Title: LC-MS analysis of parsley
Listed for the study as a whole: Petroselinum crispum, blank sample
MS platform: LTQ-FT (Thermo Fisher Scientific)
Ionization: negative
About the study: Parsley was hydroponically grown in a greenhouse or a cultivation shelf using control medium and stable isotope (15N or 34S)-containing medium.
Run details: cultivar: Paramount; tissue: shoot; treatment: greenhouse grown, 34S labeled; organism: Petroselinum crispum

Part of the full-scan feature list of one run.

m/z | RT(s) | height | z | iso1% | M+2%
1105.036 | 2895 | 2.7e4 | - | - | -
608.160 | 2897 | 4.8e4 | - | - | -
269.046 | 2897 | 3.0e4 | - | - | -
649.108 | 2897 | 2.0e4 | - | - | -
613.897 | 2899 | 3.3e4 | - | - | -
974.682 | 2899 | 2.9e4 | - | - | -
719.184 | 2899 | 2.8e4 | - | - | -
526.216 | 2902 | 5.6e4 | - | - | -
650.023 | 2902 | 5.1e4 | - | - | -
690.648 | 2902 | 4.1e4 | - | - | -
480.460 | 2902 | 4.1e4 | - | - | -
1299.698 | 2902 | 3.3e4 | - | - | -
552.529 | 2902 | 3.2e4 | - | - | -
850.029 | 2902 | 2.7e4 | - | - | -
1299.629 | 2904 | 1.1e5 | 1 | 38 | -
652.150 | 2904 | 7.1e4 | - | - | -
581.588 | 2904 | 4.9e4 | - | - | -
526.199 | 2904 | 4.6e4 | - | - | -
736.677 | 2904 | 3.4e4 | - | - | -
552.512 | 2904 | 3.1e4 | - | - | -
480.437 | 2904 | 3.0e4 | - | - | -
649.109 | 2904 | 2.5e4 | 1 | 39 | -
442.008 | 2904 | 2.1e4 | - | - | -
605.137 | 2906 | 8.4e4 | - | - | -
613.917 | 2906 | 4.2e4 | - | - | -
1255.304 | 2909 | 5.1e4 | 1 | 59 | 40
736.690 | 2909 | 3.4e4 | - | - | -
442.020 | 2909 | 2.4e4 | - | - | -
259.867 | 2909 | 2.2e4 | - | - | -
526.223 | 2911 | 3.9e4 | - | - | -
1300.964 | 2911 | 3.9e4 | - | - | -
581.614 | 2911 | 3.7e4 | - | - | -
480.465 | 2911 | 2.7e4 | - | - | -
526.210 | 2913 | 4.1e4 | - | - | -
1381.254 | 2913 | 3.4e4 | - | - | -
1105.013 | 2913 | 2.6e4 | - | - | -
442.026 | 2913 | 2.0e4 | - | - | -
581.596 | 2915 | 5.3e4 | - | - | -
480.452 | 2915 | 2.9e4 | - | - | -
613.909 | 2917 | 3.2e4 | - | - | -
473.167 | 2917 | 2.0e4 | - | - | -
679.356 | 2917 | 1.9e4 | - | - | -
443.193 | 2919 | 3.2e4 | - | - | -
635.332 | 2921 | 1.9e4 | - | - | -
567.339 | 2921 | 1.9e4 | - | - | -
1299.728 | 2923 | 6.4e4 | 1 | 48 | -
785.346 | 2923 | 6.2e4 | 1 | 28 | -
649.160 | 2923 | 4.2e4 | - | - | -
690.639 | 2923 | 3.9e4 | - | - | -
1093.343 | 2923 | 3.4e4 | 1 | 48 | -
269.046 | 2923 | 3.2e4 | - | - | -
1105.001 | 2923 | 2.7e4 | - | - | -
649.110 | 2923 | 2.6e4 | - | - | -
442.014 | 2923 | 2.4e4 | - | - | -
850.013 | 2923 | 2.3e4 | - | - | -
409.271 | 2923 | 2.1e4 | - | - | -
502.288 | 2923 | 2.0e4 | - | - | -
789.300 | 2923 | 1.8e4 | - | - | -
381.047 | 2923 | 1.8e4 | - | - | -
526.204 | 2925 | 4.9e4 | - | - | -
480.448 | 2925 | 3.6e4 | - | - | -
613.251 | 2925 | 2.3e4 | - | - | -
649.102 | 2925 | 2.2e4 | - | - | -
1179.344 | 2928 | 9.8e4 | 1 | 57 | 24
605.137 | 2928 | 6.9e4 | - | - | -
1381.235 | 2928 | 3.7e4 | - | - | -
523.183 | 2928 | 3.4e4 | 1 | 38 | -
1019.342 | 2928 | 2.6e4 | 1 | 37 | -
747.119 | 2928 | 1.8e4 | - | - | -
129.831 | 2928 | 1.8e4 | - | - | -
1183.244 | 2931 | 3.9e4 | 1 | 45 | -
581.580 | 2931 | 3.4e4 | - | - | -
777.226 | 2931 | 3.1e4 | 1 | 48 | -
783.163 | 2931 | 2.1e4 | - | - | -
831.221 | 2931 | 2.1e4 | - | - | -
695.350 | 2933 | 5.2e4 | 1 | 33 | -
533.094 | 2933 | 3.7e4 | - | - | -
1141.366 | 2933 | 3.3e4 | 1 | 59 | -
489.105 | 2933 | 2.6e4 | - | - | -
491.214 | 2935 | 1.0e5 | 1 | 25 | -
581.612 | 2935 | 3.3e4 | - | - | -
1213.256 | 2935 | 3.3e4 | 1 | 40 | -
650.041 | 2935 | 2.7e4 | - | - | -
809.216 | 2935 | 2.6e4 | - | - | -
581.631 | 2935 | 2.4e4 | - | - | -
1209.355 | 2935 | 2.4e4 | - | - | -
675.194 | 2935 | 2.2e4 | - | - | -
552.538 | 2935 | 1.9e4 | - | - | -
1329.238 | 2938 | 5.9e4 | - | - | -
526.193 | 2938 | 3.0e4 | - | - | -
649.998 | 2938 | 2.8e4 | - | - | -
690.621 | 2938 | 2.1e4 | - | - | -
1171.376 | 2938 | 2.0e4 | - | - | -
552.502 | 2938 | 1.8e4 | - | - | -
1399.338 | 2940 | 2.0e4 | 1 | 109 | -
507.209 | 2940 | 1.8e4 | - | - | -
635.147 | 2942 | 4.7e4 | - | - | -
417.177 | 2942 | 2.9e4 | - | - | -
371.172 | 2945 | 6.0e4 | 1 | 21 | -
1141.271 | 2945 | 4.5e4 | 1 | 70 | 23
415.161 | 2945 | 3.2e4 | - | - | -
613.904 | 2945 | 2.9e4 | - | - | -
831.329 | 2945 | 2.8e4 | 1 | 38 | -
1306.474 | 2945 | 1.8e4 | - | - | -
777.130 | 2945 | 1.8e4 | - | - | -
489.198 | 2949 | 4.8e4 | 1 | 19 | -
1123.352 | 2949 | 4.1e4 | 1 | 65 | -
443.193 | 2949 | 2.7e4 | - | - | -
695.147 | 2949 | 2.0e4 | - | - | -
1135.353 | 2951 | 5.7e4 | 1 | 63 | 22
679.357 | 2951 | 4.2e4 | 1 | 28 | -
411.203 | 2951 | 1.9e4 | - | - | -
1375.306 | 2951 | 1.9e4 | 1 | 54 | -
545.188 | 2954 | 4.5e4 | 1 | 42 | -
1179.342 | 2954 | 3.0e4 | 1 | 60 | -
551.199 | 2954 | 2.8e4 | - | - | -
1305.470 | 2954 | 2.8e4 | - | - | -
480.457 | 2954 | 2.2e4 | - | - | -
505.194 | 2954 | 2.0e4 | - | - | -
1185.352 | 2954 | 1.9e4 | 1 | 70 | -
299.057 | 2957 | 4.9e4 | 1 | 23 | -
499.182 | 2957 | 2.1e4 | - | - | -
581.584 | 2959 | 3.0e4 | - | - | -
736.670 | 2959 | 1.9e4 | - | - | -
690.628 | 2959 | 1.8e4 | - | - | -
680.138 | 2961 | 4.0e4 | 1 | 21 | -
679.109 | 2961 | 1.8e4 | - | - | -
1360.240 | 2964 | 7.4e4 | 1 | 39 | 15
633.183 | 2964 | 2.0e4 | - | - | -
1021.239 | 2966 | 2.1e4 | 2 | 71 | -
1243.266 | 2966 | 2.0e4 | 1 | 60 | -
565.157 | 2968 | 5.0e4 | 1 | 31 | -
447.224 | 2968 | 4.3e4 | 1 | 34 | -
1124.354 | 2968 | 2.2e4 | - | - | -
1245.316 | 2968 | 2.0e4 | 1 | 81 | -
679.134 | 2970 | 7.4e4 | - | - | -
493.229 | 2970 | 6.0e4 | 1 | 26 | -
875.357 | 2970 | 4.7e4 | 1 | 57 | -
1125.367 | 2970 | 4.7e4 | 1 | 49 | -
1127.382 | 2970 | 4.5e4 | 1 | 49 | 32
567.339 | 2970 | 2.4e4 | - | - | -
993.290 | 2970 | 1.9e4 | - | - | -
873.341 | 2972 | 4.8e4 | 1 | 42 | -
179.071 | 2972 | 3.2e4 | - | - | -
871.325 | 2972 | 3.1e4 | 1 | 44 | -
949.466 | 2972 | 2.2e4 | - | - | -
1105.052 | 2972 | 2.2e4 | - | - | -
850.050 | 2972 | 1.7e4 | - | - | -
427.125 | 2974 | 7.3e4 | - | - | -
581.621 | 2974 | 3.7e4 | - | - | -
650.045 | 2974 | 3.4e4 | - | - | -
526.229 | 2974 | 3.4e4 | - | - | -
613.933 | 2974 | 2.8e4 | - | - | -
1381.298 | 2974 | 2.5e4 | - | - | -
736.713 | 2974 | 2.5e4 | - | - | -
690.671 | 2974 | 2.4e4 | - | - | -
480.472 | 2974 | 2.4e4 | - | - | -
552.541 | 2974 | 2.2e4 | - | - | -
1327.434 | 2974 | 2.2e4 | 1 | 67 | -
179.072 | 2974 | 2.1e4 | - | - | -
919.346 | 2976 | 2.4e4 | 1 | 54 | -
947.449 | 2976 | 2.4e4 | 1 | 38 | -
445.208 | 2976 | 2.3e4 | 1 | 37 | -
637.169 | 2978 | 8.7e4 | 1 | 20 | -
1171.374 | 2978 | 3.0e4 | 1 | 56 | 29
1199.478 | 2978 | 1.9e4 | 1 | 71 | -
593.152 | 2980 | 8.1e4 | 1 | 24 | -
575.141 | 2980 | 5.2e4 | 1 | 24 | -
575.199 | 2980 | 4.1e4 | 1 | 25 | -
565.324 | 2980 | 3.8e4 | 1 | 26 | -
519.318 | 2980 | 2.5e4 | 1 | 27 | -
1329.805 | 2980 | 2.4e4 | - | - | -
723.384 | 2982 | 5.6e4 | 1 | 33 | -
989.222 | 2982 | 3.9e4 | 2 | 71 | -
821.214 | 2982 | 2.7e4 | - | - | -
531.209 | 2982 | 2.5e4 | - | - | -
577.215 | 2985 | 5.1e4 | 1 | 24 | -
581.610 | 2985 | 3.6e4 | - | - | -
650.034 | 2985 | 3.0e4 | - | - | -
526.218 | 2985 | 3.0e4 | - | - | -
533.225 | 2985 | 2.7e4 | - | - | -
613.920 | 2985 | 2.7e4 | - | - | -
690.659 | 2985 | 2.3e4 | - | - | -
552.529 | 2985 | 2.0e4 | - | - | -
1372.301 | 2987 | 4.2e4 | 2 | 133 | -
607.158 | 2987 | 3.2e4 | - | - | -
1387.808 | 2987 | 3.0e4 | - | - | -
931.253 | 2987 | 2.5e4 | 1 | 44 | 19
1388.303 | 2987 | 2.3e4 | - | - | -
1047.228 | 2987 | 2.0e4 | 2 | 100 | -
765.355 | 2987 | 2.0e4 | - | - | -
1299.293 | 2989 | 6.6e4 | 1 | 67 | 23
637.178 | 2989 | 6.6e4 | - | - | -
1032.223 | 2989 | 5.3e4 | 2 | 140 | -
1415.804 | 2989 | 4.2e4 | 1 | 57 | -
1357.298 | 2989 | 2.2e4 | 2 | 149 | -
675.268 | 2990 | 4.7e4 | 1 | 36 | -
1017.719 | 2990 | 4.1e4 | 2 | 75 | -
1400.298 | 2990 | 4.1e4 | 2 | 125 | -
581.593 | 2990 | 3.6e4 | - | - | -
